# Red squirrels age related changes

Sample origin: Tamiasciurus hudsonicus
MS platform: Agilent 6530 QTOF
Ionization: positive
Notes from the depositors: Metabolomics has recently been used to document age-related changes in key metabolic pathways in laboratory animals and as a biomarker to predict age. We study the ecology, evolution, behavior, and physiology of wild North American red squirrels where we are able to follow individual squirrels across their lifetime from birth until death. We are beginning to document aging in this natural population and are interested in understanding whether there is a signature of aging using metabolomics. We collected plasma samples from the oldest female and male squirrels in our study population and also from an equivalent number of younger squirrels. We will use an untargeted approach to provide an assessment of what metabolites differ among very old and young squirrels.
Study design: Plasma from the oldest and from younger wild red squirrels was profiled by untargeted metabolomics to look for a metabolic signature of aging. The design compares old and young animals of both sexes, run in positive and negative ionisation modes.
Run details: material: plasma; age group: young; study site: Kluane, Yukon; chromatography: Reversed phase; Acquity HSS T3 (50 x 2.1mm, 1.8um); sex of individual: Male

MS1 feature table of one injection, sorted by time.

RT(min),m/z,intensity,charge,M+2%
19.48,371.189,4.6e3,1,-
19.48,777.513,3.2e3,-,-
19.48,275.128,2.8e3,-,-
19.48,427.149,1.0e4,1,-
19.49,214.075,8.0e3,2,-
19.49,999.235,6.9e3,-,-
19.50,271.136,3.4e3,-,-
19.51,277.180,5.1e3,-,-
19.51,875.081,4.3e3,-,-
19.52,850.313,4.0e3,-,-
19.52,630.327,3.1e3,-,-
19.53,331.190,8.1e3,1,-
19.53,309.206,6.7e3,1,17
19.53,235.169,3.1e3,-,-
19.53,399.202,4.1e3,1,-
19.54,632.340,4.2e3,-,-
19.54,142.967,3.6e3,-,-
19.58,534.317,1.3e4,1,-
19.58,275.645,3.0e3,-,-
19.58,140.994,2.8e3,-,-
19.59,338.266,5.4e3,-,-
19.59,337.233,2.7e3,-,-
19.61,798.234,1.6e4,-,-
19.61,458.348,9.0e3,-,-
19.61,321.205,8.6e3,-,-
19.61,970.796,3.0e3,-,-
19.62,289.178,5.1e3,-,-
19.62,659.565,4.4e3,-,-
19.63,893.375,4.0e3,-,-
19.63,339.250,3.1e3,-,-
19.63,758.358,1.4e4,-,-
19.63,849.821,4.1e3,-,-
19.63,291.161,3.7e3,-,-
19.64,263.165,1.2e4,-,-
19.64,231.138,8.2e3,-,-
19.64,295.196,5.3e3,-,-
19.65,536.335,9.2e3,1,-
19.65,558.317,5.6e3,1,-
19.66,265.178,3.4e3,-,-
19.66,755.272,3.0e3,-,-
19.68,435.201,1.1e4,1,19
19.68,331.213,3.6e3,-,-
19.68,267.196,3.2e3,-,-
19.68,194.094,2.9e3,-,-
19.68,459.327,2.8e3,-,-
19.68,433.179,2.8e3,-,-
19.68,851.555,4.4e3,-,-
19.68,367.246,3.0e3,-,-
19.69,565.306,4.8e3,1,-
19.69,366.247,2.8e3,-,-
19.70,311.220,5.2e3,-,-
19.70,409.219,3.3e3,-,-
19.70,731.353,2.8e3,-,-
19.72,759.587,3.9e3,-,-
19.73,731.138,5.6e3,-,-
19.73,333.205,5.3e3,-,-
19.73,993.666,4.4e3,1,-
19.74,758.337,1.1e4,-,-
19.74,808.002,6.7e3,-,-
19.74,352.246,3.0e3,-,-
19.75,277.181,4.8e3,-,-
19.77,291.196,1.3e4,1,-
19.77,396.311,3.7e3,-,-
19.78,331.190,1.7e4,1,-
19.78,833.851,1.3e4,-,-
19.78,455.316,7.6e3,1,-
19.78,437.302,4.6e3,-,-
19.78,791.232,3.6e3,-,-
19.79,833.831,1.3e4,-,-
19.79,359.209,7.1e3,-,-
19.79,227.201,7.0e3,-,-
19.79,346.203,6.7e3,-,-
19.79,501.318,3.7e3,-,-
19.79,884.305,3.5e3,-,-
19.79,594.385,3.4e3,-,-
19.80,267.194,9.0e3,-,-
19.80,399.203,8.0e3,1,-
19.80,341.230,7.5e3,-,-
19.80,479.338,4.0e3,-,-
19.80,661.358,3.2e3,-,-
19.80,191.179,3.1e3,-,-
19.81,430.245,5.4e3,-,-
19.81,281.176,4.8e3,-,-
19.81,266.151,3.8e3,-,-
19.81,502.318,3.0e3,-,-
19.82,237.185,6.9e3,-,-
19.82,281.173,4.3e3,-,-
19.83,389.232,3.6e3,-,-
19.84,299.202,3.0e3,-,-
19.85,337.234,1.0e4,1,-
19.85,437.197,6.9e3,-,-
19.86,235.169,1.5e4,1,-
19.86,842.496,7.1e3,-,-
19.86,221.154,3.9e3,-,-
19.86,357.205,3.3e3,-,-
19.86,800.396,2.9e3,-,-
19.86,342.243,2.7e3,-,-
19.87,372.311,1.0e4,-,-
19.87,263.162,6.5e3,-,-
19.88,419.205,3.6e3,-,-
19.88,606.343,3.2e3,-,-
19.89,648.431,9.2e3,1,-
19.89,365.229,2.9e3,-,-
19.89,142.970,3.0e3,-,-
19.92,791.317,3.2e3,-,-
19.94,884.102,3.2e3,-,-
19.94,303.158,1.8e4,1,-
19.94,249.156,4.0e3,-,-
19.95,279.197,3.4e3,-,-
19.96,265.179,5.6e3,-,-
19.97,587.358,9.1e3,1,-
19.97,645.361,6.1e3,1,-
19.98,291.166,1.2e4,1,-
19.98,301.180,6.1e3,-,-
19.98,296.223,5.0e3,-,-
20.01,433.177,4.1e3,-,-
20.01,791.826,2.8e3,-,-
20.02,401.232,4.5e3,-,-
20.02,597.329,3.1e3,-,-
20.02,215.140,3.1e3,-,-
20.02,194.094,2.9e3,-,-
20.03,193.159,5.2e3,-,-
20.03,331.211,5.2e3,-,-
20.03,366.250,4.6e3,-,-
20.03,339.249,4.6e3,-,-
20.03,299.120,3.8e3,-,-
20.03,379.248,2.8e3,-,-
20.04,445.331,1.0e4,1,-
20.04,463.342,8.4e3,-,-
20.04,606.334,8.1e3,1,-
20.04,622.304,5.0e3,1,60
20.04,366.246,3.8e3,-,-
20.04,612.292,3.1e3,-,-
20.04,351.232,3.1e3,-,-
20.04,581.285,2.9e3,-,-
20.07,307.188,4.6e3,-,-
20.07,520.274,3.7e3,-,-
20.07,281.176,3.7e3,-,-
20.08,437.204,4.6e3,-,-
20.08,741.493,2.8e3,-,-
20.09,519.263,8.7e3,-,-
20.09,330.250,1.1e4,-,-
20.09,356.279,9.1e3,1,-
20.09,305.175,3.2e3,-,-
20.10,372.310,5.8e3,-,-
20.11,289.178,1.3e4,-,-
20.11,249.185,1.0e4,-,-
20.12,354.247,5.3e3,-,-
20.12,361.235,3.5e3,-,-
20.13,239.165,1.8e4,1,-
20.13,267.194,6.8e3,-,-
20.14,227.200,5.2e3,-,-
20.14,333.205,1.5e4,1,-
20.14,464.284,1.5e4,-,-
20.14,293.208,5.5e3,-,-
20.14,311.223,5.3e3,-,-
20.14,337.228,3.0e3,-,-
20.15,311.220,5.6e3,-,-
20.16,522.287,6.8e3,1,-
20.18,465.286,4.9e3,-,-
20.18,538.253,3.3e3,1,-
20.20,305.174,1.0e4,1,-
20.20,140.994,3.4e3,-,-
20.20,437.205,2.9e3,-,-
20.20,341.230,2.9e3,-,-
20.22,259.187,4.2e3,-,-
20.22,129.054,3.7e3,-,-
20.22,484.362,3.1e3,-,-
20.22,365.138,3.1e3,1,-
20.22,221.155,3.0e3,-,-
20.22,399.181,2.9e3,-,-
20.23,365.230,5.1e3,1,-
20.24,301.143,7.8e3,-,-
20.24,167.023,4.4e3,-,-
20.24,357.277,3.0e3,-,-
20.24,608.401,2.8e3,1,-
20.25,241.180,9.1e3,1,-
20.25,295.224,3.6e3,1,-
20.27,126.979,5.9e3,-,-
20.28,321.211,3.0e3,-,-
20.29,158.999,7.6e3,-,-
20.29,495.258,4.8e3,-,-
20.29,310.235,3.9e3,-,-
20.30,251.200,3.4e3,-,-
20.30,288.254,2.9e3,-,-
20.31,225.150,1.6e4,1,-
20.31,291.194,4.1e3,-,-
20.32,437.215,3.9e3,-,-
20.33,397.224,3.2e3,-,-
20.34,403.247,6.8e3,1,-
20.34,635.377,6.0e3,1,-
20.34,397.230,2.9e3,-,-
20.34,577.375,5.4e3,1,-
20.34,464.310,2.7e3,-,-
20.36,425.232,4.4e3,-,-
20.36,307.190,3.4e3,-,-
20.37,957.462,3.3e3,3,-
20.38,261.146,5.4e3,-,-
20.38,955.668,4.5e3,-,-
20.38,953.357,4.4e3,-,-
20.38,957.681,3.4e3,-,-
20.38,957.909,3.3e3,-,-
20.39,239.166,6.2e3,-,-
20.39,957.348,4.5e3,-,-
20.39,955.799,3.7e3,-,-
20.39,953.446,3.5e3,-,-
20.39,950.902,5.2e3,-,-
20.39,437.206,4.4e3,1,-
20.39,951.034,3.6e3,-,-
20.39,955.901,3.0e3,-,-
20.39,421.224,2.9e3,-,-
20.40,950.800,6.3e3,-,-
20.40,955.017,3.4e3,-,-
20.40,401.233,2.9e3,-,-
20.40,315.252,2.8e3,-,-
20.40,221.153,2.8e3,-,-
20.43,369.228,1.0e4,1,9
20.43,211.206,4.3e3,-,-
20.44,404.265,1.1e4,1,-
20.44,295.191,6.9e3,1,-
20.44,244.227,5.6e3,1,-
20.44,431.204,2.7e3,-,-
20.44,255.198,2.9e3,-,-
20.44,266.208,2.7e3,-,-
20.46,291.194,8.8e3,1,-
20.46,251.200,5.6e3,-,-
20.47,343.233,2.8e3,-,-
20.48,365.229,8.3e3,-,-
20.49,907.020,3.3e3,-,-
20.49,297.243,3.3e3,-,-
20.51,499.304,1.0e4,1,-
20.51,503.335,6.4e3,1,-
20.51,405.277,4.8e3,1,-
20.52,423.288,7.0e3,-,-
20.52,609.328,3.7e3,1,-
20.52,636.315,3.2e3,1,-
20.53,200.201,5.3e3,-,-
20.53,614.332,3.2e3,1,-
20.54,416.265,1.3e4,1,-
20.54,437.192,5.0e3,1,-
20.54,453.158,3.3e3,-,-
20.54,289.180,2.9e3,-,-
20.54,422.319,4.1e3,-,-
20.55,229.180,1.2e4,-,-
20.56,252.170,4.4e3,-,-
20.57,560.333,2.8e3,-,-
20.59,427.212,5.0e3,-,-
20.59,454.310,2.8e3,-,-
20.59,373.275,9.9e3,1,-
20.59,426.321,2.7e3,-,-
20.60,355.262,5.9e3,-,-
20.60,356.263,4.5e3,-,-
20.60,839.565,4.4e3,1,26
20.62,994.854,3.1e3,-,-
20.62,301.217,2.8e3,-,-
20.63,455.332,7.8e3,1,-
20.63,992.849,4.7e3,-,-
20.63,990.225,4.5e3,-,-
20.64,990.101,5.4e3,-,-
20.64,992.728,4.8e3,-,-
20.64,995.221,2.7e3,-,-
20.64,365.137,9.9e3,1,-
20.65,450.132,3.2e3,1,-
20.68,359.220,6.7e3,1,-
20.69,454.295,5.4e3,-,-
20.69,398.326,5.4e3,1,-
20.69,319.226,5.0e3,1,-
20.69,476.278,3.3e3,-,-
20.69,401.234,3.0e3,-,-
20.72,300.289,4.3e3,-,-
20.73,317.208,3.3e3,-,-
20.74,379.246,2.9e3,-,-
20.75,365.231,3.0e3,1,-
20.76,291.194,3.6e3,-,-
20.77,293.210,4.1e3,-,-
20.77,455.160,3.5e3,1,46
20.78,333.206,9.3e3,1,-
20.79,367.246,3.4e3,-,-
20.80,279.161,1.7e4,1,-
20.80,397.222,8.5e3,1,-
20.80,57.071,3.1e3,-,-
20.81,579.297,3.5e3,1,-
20.84,305.174,8.2e3,1,-
20.84,251.166,6.4e3,-,-
20.84,241.216,4.4e3,-,-
20.86,211.110,5.2e3,-,-
20.86,555.320,3.9e3,1,-
20.87,468.330,5.1e3,1,-
20.87,373.226,3.3e3,-,-
20.87,413.216,2.7e3,-,-
20.88,313.146,5.5e3,1,-
20.89,389.232,1.1e4,1,-
20.89,939.682,4.7e3,-,-
20.89,937.882,4.6e3,-,-
20.90,349.238,4.5e3,1,-
20.90,385.223,3.6e3,1,-
20.91,937.676,6.4e3,-,-
20.91,371.218,3.6e3,-,-
20.91,941.380,3.5e3,-,-
20.92,850.521,7.0e3,-,-
20.92,405.228,2.9e3,-,-
20.93,937.587,7.7e3,-,-
20.96,200.083,5.5e3,2,-
20.96,469.296,4.5e3,1,-
20.97,363.112,8.1e3,1,-
20.97,447.312,6.6e3,1,-
20.97,298.134,5.7e3,2,-
20.97,317.116,5.0e3,1,-
20.98,179.570,1.0e4,2,-
20.98,57.070,4.5e3,-,-
20.98,410.103,4.4e3,1,-
20.98,379.085,4.2e3,1,93
20.99,353.230,3.2e3,-,-
20.99,324.219,2.9e3,-,-
20.99,454.290,2.9e3,1,-
21.02,319.194,3.7e3,-,-
21.03,315.197,7.1e3,1,-
21.04,184.985,5.8e3,-,-
21.04,503.331,2.8e3,1,-
21.07,389.230,7.0e3,1,-
21.07,237.149,3.1e3,-,-
21.08,501.319,7.0e3,1,-
21.08,597.434,6.9e3,1,-
21.08,380.264,3.3e3,-,-
21.09,345.233,4.6e3,1,-
21.09,179.179,3.0e3,-,-
21.09,972.832,6.7e3,-,-
21.09,197.190,5.4e3,-,-
21.09,915.491,4.5e3,1,23
21.10,378.241,9.2e3,1,-
21.10,239.164,8.9e3,1,-
21.10,497.274,6.2e3,-,-
21.11,381.264,1.2e4,-,-
21.11,363.254,4.3e3,1,-
21.11,302.305,2.8e3,-,-
21.14,973.487,3.2e3,-,-
21.16,874.041,9.0e3,-,-
21.17,873.943,1.2e4,-,-
21.24,433.329,2.8e3,1,-
21.24,975.267,2.8e3,-,-
21.24,333.204,8.3e3,1,-
21.25,974.868,3.7e3,-,-
21.25,455.313,3.6e3,-,-
21.26,403.246,7.7e3,1,-
21.26,421.258,4.1e3,1,-
21.27,223.133,3.2e3,1,-
21.28,540.368,1.1e4,1,9
21.29,183.174,4.4e3,-,-
21.29,243.197,4.1e3,-,-
21.29,265.178,8.7e3,1,-
21.29,281.248,7.6e3,1,-
21.29,357.206,5.0e3,-,-
21.29,400.342,4.9e3,1,-
21.29,482.310,4.7e3,1,14
21.29,299.259,3.0e3,-,-
21.30,309.205,1.7e4,1,-
21.30,269.211,5.9e3,1,-
21.30,283.228,4.7e3,1,-
21.30,562.351,3.8e3,1,-
21.32,411.308,8.6e3,1,-
21.34,371.325,3.7e3,-,-
21.34,313.233,4.3e3,-,-
21.35,533.274,6.6e3,1,-
21.35,313.238,4.3e3,-,-
21.35,331.247,3.8e3,1,-
21.39,275.163,8.5e3,1,-
21.39,223.133,5.4e3,1,-
21.39,427.284,4.5e3,1,-
21.39,429.264,1.3e4,1,-
21.39,431.280,3.1e3,-,-
21.41,468.310,1.5e4,1,6
21.41,490.294,5.0e3,-,-
21.42,492.309,5.2e3,-,-
21.42,493.313,2.8e3,-,-
21.44,158.998,3.2e3,-,-
21.44,617.366,4.4e3,1,21
21.45,293.210,1.0e4,1,-
21.45,337.237,3.8e3,-,-
21.45,395.274,3.1e3,1,-
21.47,297.242,1.7e4,1,7
21.47,269.210,1.1e4,1,-
21.47,247.226,2.9e3,-,-
21.48,489.319,3.0e3,-,-
21.49,405.264,3.3e3,-,-
21.50,141.959,1.0e4,-,-
21.50,414.358,7.0e3,-,-
21.51,379.249,3.6e3,-,-
21.51,373.239,2.8e3,-,-
21.52,289.179,1.1e4,1,-
21.52,408.311,7.2e3,-,-
21.52,249.184,5.1e3,1,-
21.52,535.290,3.4e3,-,-
21.52,430.275,2.8e3,-,-
21.53,225.185,3.9e3,-,-
21.53,282.190,3.1e3,-,-
21.54,255.232,1.1e4,1,-
21.54,304.170,3.0e3,-,-
21.54,493.360,1.2e4,1,-
21.54,399.238,1.2e4,1,-
21.54,323.222,5.8e3,-,-
